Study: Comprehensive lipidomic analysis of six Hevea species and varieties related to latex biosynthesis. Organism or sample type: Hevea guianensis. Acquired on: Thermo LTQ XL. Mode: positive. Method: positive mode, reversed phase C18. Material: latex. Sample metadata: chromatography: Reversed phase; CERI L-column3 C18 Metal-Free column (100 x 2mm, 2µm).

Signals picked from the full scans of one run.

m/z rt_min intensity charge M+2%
219.2 26.13 5.5e3 - -
413.3 26.20 1.7e5 - -
700.6 26.20 1.6e5 1 -
892.8 26.20 7.3e3 - -
994.8 26.20 6.7e3 - -
684.6 26.27 6.9e5 1 3
728.7 26.27 6.2e5 1 9
701.6 26.33 2.9e5 1 3
705.6 26.33 2.4e5 1 9
694.6 26.33 1.7e5 1 -
414.3 26.33 1.4e5 1 -
721.6 26.33 8.8e4 1 -
723.6 26.33 7.9e4 1 -
203.1 26.33 7.2e4 - -
677.6 26.33 6.8e4 1 10
937.7 26.33 5.3e4 1 -
417.3 26.33 4.1e4 - -
714.6 26.33 3.4e4 1 -
982.8 26.33 3.2e4 1 -
457.4 26.33 2.4e4 - -
699.6 26.33 2.2e4 - -
485.4 26.33 1.8e4 - -
715.5 26.33 1.7e4 - -
720.6 26.33 1.5e4 - -
432.3 26.33 1.4e4 - -
954.8 26.33 1.4e4 1 -
756.7 26.33 1.2e4 - -
748.7 26.33 1.1e4 - -
683.5 26.33 9.3e3 - -
959.7 26.33 9.3e3 - -
683.7 26.33 8.5e3 - -
221.1 26.33 6.9e3 - -
921.8 26.33 5.7e3 - -
1350.4 26.47 4.5e4 1 -
1465.5 26.47 9.4e3 1 -
249.1 26.47 6.5e3 - -
951.8 26.53 3.8e4 1 -
1340.4 26.53 1.7e4 1 -
896.8 26.53 1.3e4 - -
925.7 26.53 8.4e3 - -
924.8 26.53 7.6e3 - -
736.7 26.60 2.3e5 1 13
708.6 26.60 2.1e5 1 11
431.4 26.60 1.7e5 1 3
691.6 26.60 1.0e5 1 14
471.4 26.60 4.0e4 1 -
713.6 26.60 3.1e4 - -
838.7 26.60 2.0e4 - -
1022.9 26.60 1.5e4 - -
205.2 26.60 1.2e4 - -
555.5 26.60 1.1e4 - -
499.4 26.60 9.8e3 - -
265.3 26.60 8.4e3 - -
909.8 26.74 1.2e4 - -
965.8 26.74 9.9e3 1 -
768.7 26.74 8.2e3 1 -
894.8 26.81 2.6e4 1 -
922.8 26.81 1.6e4 1 -
808.2 26.81 1.1e4 - -
1425.4 26.88 5.9e4 1 -
1424.4 26.88 4.0e4 - -
1415.4 26.88 2.2e4 1 -
883.3 26.88 1.8e4 - -
794.7 26.88 1.2e4 1 -
1540.5 26.88 1.0e4 - -
1542.5 26.88 8.5e3 - -
341.1 26.88 6.9e3 - -
1024.9 26.88 6.2e3 - -
939.8 26.94 3.6e4 1 -
984.8 26.94 2.1e4 - -
715.2 26.94 2.1e4 - -
685.6 26.94 2.0e4 - -
1414.4 26.94 1.3e4 - -
782.7 26.94 1.1e4 1 -
820.7 26.94 1.0e4 1 -
813.2 26.94 7.9e3 - -
872.8 27.01 1.3e4 - -
956.8 27.01 9.8e3 1 -
1291.4 27.01 8.8e3 - -
1293.4 27.01 6.7e3 - -
281.1 27.01 5.8e3 - -
309.2 27.01 5.8e3 - -
722.6 27.08 1.0e5 1 -
750.7 27.08 7.7e4 1 -
445.4 27.08 1.9e4 1 -
898.8 27.08 1.6e4 1 -
808.7 27.08 9.5e3 1 -
953.8 27.15 2.7e4 - -
998.8 27.15 9.2e3 - -
703.6 27.22 5.0e4 1 -
1498.4 27.22 3.1e4 1 -
1489.5 27.22 1.9e4 1 -
725.6 27.22 9.4e3 - -
1364.4 27.22 8.6e3 - -
834.8 27.22 6.3e3 - -
487.3 27.22 5.6e3 - -
736.7 27.28 7.4e4 1 23
395.4 27.28 7.2e4 1 -
764.7 27.28 6.3e4 1 -
866.7 27.28 5.2e4 1 -
459.4 27.28 3.6e4 - -
796.7 27.28 2.8e4 1 -
894.8 27.28 2.7e4 1 -
1366.4 27.28 1.3e4 - -
748.7 27.28 1.1e4 1 -
967.8 27.28 1.1e4 1 -
409.4 27.28 1.0e4 - -
523.5 27.28 7.5e3 - -
397.4 27.35 1.1e5 - -
647.5 27.35 6.3e4 - -
1090.9 27.35 2.7e4 1 29
383.4 27.35 1.8e4 1 -
699.6 27.35 1.0e4 - -
255.2 27.35 7.4e3 - -
327.2 27.35 6.1e3 - -
717.6 27.42 6.2e4 1 -
1573.4 27.42 4.6e4 1 -
1572.4 27.42 2.9e4 - -
1563.5 27.42 2.2e4 1 -
822.8 27.42 2.0e4 1 -
685.6 27.42 2.0e4 - -
1562.5 27.42 1.4e4 - -
925.8 27.42 1.0e4 - -
397.4 27.48 9.0e5 1 5
705.6 27.48 3.4e5 1 12
309.2 27.48 8.8e4 1 -
750.7 27.48 6.4e4 1 -
727.6 27.48 4.5e4 1 -
743.6 27.48 3.6e4 - -
1190.0 27.48 2.2e4 - -
315.3 27.48 2.2e4 - -
1439.4 27.48 1.8e4 1 -
1189.0 27.48 1.7e4 - -
848.8 27.48 1.7e4 1 -
900.8 27.48 1.6e4 1 -
874.8 27.48 1.5e4 1 -
257.2 27.48 1.4e4 - -
243.2 27.48 1.1e4 - -
810.8 27.55 2.6e4 1 -
928.8 27.55 1.0e4 1 -
537.5 27.55 8.7e3 - -
839.8 27.55 8.6e3 - -
209.1 27.55 6.3e3 - -
719.6 27.62 3.7e5 1 14
323.3 27.62 2.7e4 - -
836.8 27.62 1.4e4 1 -
913.8 27.62 1.1e4 - -
702.6 27.62 6.4e3 - -
741.6 27.69 2.1e4 1 -
1512.5 27.69 1.5e4 1 -
862.8 27.69 9.4e3 - -
1517.5 27.69 7.0e3 - -
758.6 27.69 7.0e3 - -
503.1 27.69 6.2e3 - -
894.8 27.75 2.0e5 1 22
922.8 27.75 8.6e4 1 25
792.2 27.75 2.2e4 - -
685.6 27.75 1.5e4 - -
877.8 27.75 8.2e3 - -
1095.3 27.75 5.8e3 - -
824.8 27.82 5.2e4 1 -
850.8 27.82 3.6e4 1 -
551.5 27.82 2.1e4 1 -
1258.6 27.82 1.7e4 - -
577.5 27.82 1.0e4 - -
683.6 27.89 1.7e5 - -
1159.0 27.89 3.8e4 1 -
876.8 27.89 2.9e4 1 28
902.8 27.89 2.3e4 - -
1587.5 27.89 2.0e4 1 -
904.8 27.89 1.5e4 - -
1586.5 27.89 1.3e4 - -
745.3 27.89 1.0e4 - -
930.8 27.89 9.4e3 - -
809.2 27.89 6.4e3 - -
790.4 27.89 5.9e3 - -
503.1 27.89 5.7e3 - -
838.8 27.96 2.1e4 1 -
647.5 27.96 1.7e4 1 -
331.2 27.96 8.4e3 - -
698.2 27.96 7.6e3 - -
793.2 27.96 6.2e3 - -
1260.5 27.96 5.5e3 - -
807.2 28.03 2.9e4 - -
1257.0 28.03 2.0e4 1 -
864.8 28.03 8.1e3 - -
497.2 28.10 1.4e4 - -
702.6 28.10 6.8e3 - -
922.8 28.16 9.0e4 1 -
700.6 28.23 6.2e4 - -
878.8 28.23 4.4e4 1 -
852.8 28.23 3.5e4 1 -
579.5 28.23 7.8e3 - -
905.8 28.23 7.8e3 - -
885.3 28.23 7.7e3 - -
932.8 28.23 6.6e3 - -
685.6 28.30 1.1e4 - -
762.3 28.30 1.1e4 - -
349.2 28.30 8.7e3 - -
867.8 28.30 7.5e3 - -
